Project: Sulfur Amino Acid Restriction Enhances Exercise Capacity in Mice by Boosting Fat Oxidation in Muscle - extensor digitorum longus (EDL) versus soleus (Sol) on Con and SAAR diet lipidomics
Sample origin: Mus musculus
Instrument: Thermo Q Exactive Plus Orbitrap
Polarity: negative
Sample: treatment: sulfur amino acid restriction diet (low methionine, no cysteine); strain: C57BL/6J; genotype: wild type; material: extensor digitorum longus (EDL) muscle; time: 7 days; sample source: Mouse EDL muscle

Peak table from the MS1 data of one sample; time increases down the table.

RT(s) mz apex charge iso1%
827 679.625 4.1e5 1 47
827 971.624 4.1e5 1 68
827 787.657 3.8e5 - -
827 467.446 1.6e5 - -
827 894.584 1.5e5 - -
827 880.568 1.5e5 - -
827 908.556 1.5e5 - -
827 758.962 1.1e5 - -
827 446.327 1.1e5 - -
827 216.273 1.0e5 - -
827 493.462 1.0e5 - -
827 568.495 9.6e4 - -
827 423.384 9.3e4 - -
827 727.601 8.6e4 - -
828 776.624 3.2e5 - -
828 940.851 2.3e5 - -
828 637.541 1.3e5 - -
828 670.482 1.2e5 - -
828 341.196 1.1e5 - -
828 616.445 1.0e5 - -
828 747.648 9.1e4 - -
830 773.640 5.1e5 - -
830 967.881 3.1e5 1 65
830 691.625 1.4e5 - -
830 805.650 1.3e5 - -
830 229.144 1.2e5 - -
830 751.646 9.7e4 - -
830 822.565 8.8e4 - -
831 789.636 5.3e5 1 54
831 709.647 5.1e5 1 45
831 802.561 4.8e5 1 49
831 983.875 4.4e5 1 68
831 607.566 3.7e5 1 41
831 341.270 3.6e5 - -
831 683.597 2.5e5 - -
831 767.542 2.4e5 - -
831 817.306 2.4e5 - -
831 827.561 2.4e5 - -
831 835.744 2.3e5 - -
831 750.509 1.9e5 - -
831 763.680 1.4e5 - -
831 800.525 1.3e5 - -
831 292.025 1.3e5 - -
831 735.649 1.3e5 - -
831 659.597 1.2e5 - -
831 834.566 1.1e5 - -
831 551.504 1.1e5 - -
831 726.509 9.7e4 - -
832 762.635 6.1e5 - -
832 955.844 3.9e5 1 66
832 939.850 3.2e5 - -
832 593.441 2.5e5 1 40
832 701.583 1.9e5 1 64
832 903.593 1.8e5 - -
832 437.342 1.8e5 - -
832 803.651 1.6e5 - -
832 249.149 1.5e5 - -
832 760.282 1.1e5 - -
832 821.645 1.1e5 - -
834 705.642 2.6e5 1 51
834 788.659 1.9e5 - -
834 663.629 1.7e5 1 49
834 742.667 1.6e5 - -
834 981.859 1.3e5 - -
834 667.515 1.3e5 - -
834 801.671 1.1e5 - -
834 896.540 1.0e5 - -
834 495.442 1.0e5 - -
835 922.578 7.8e5 1 51
835 766.540 4.8e5 - -
835 898.576 4.7e5 - -
835 700.927 3.6e5 - -
835 692.324 3.5e5 1 41
835 817.336 1.9e5 - -
835 303.233 1.7e5 - -
835 874.591 1.4e5 - -
835 234.976 1.2e5 - -
835 737.672 1.1e5 - -
835 313.165 1.1e5 - -
835 777.696 1.1e5 - -
835 651.594 1.0e5 - -
835 779.675 9.5e4 - -
835 819.708 8.3e4 - -
837 936.552 7.6e5 1 54
837 425.363 5.6e5 1 34
837 775.619 5.3e5 - -
837 824.559 5.2e5 1 44
837 513.489 4.5e5 1 37
837 337.236 2.9e5 - -
837 647.597 2.5e5 1 48
837 365.267 2.5e5 - -
837 831.644 2.3e5 - -
837 771.625 1.9e5 1 65
837 496.363 1.9e5 - -
837 806.533 1.5e5 - -
837 815.650 1.5e5 - -
837 663.594 1.3e5 - -
837 241.108 1.2e5 - -
837 793.693 1.2e5 - -
837 829.665 1.2e5 - -
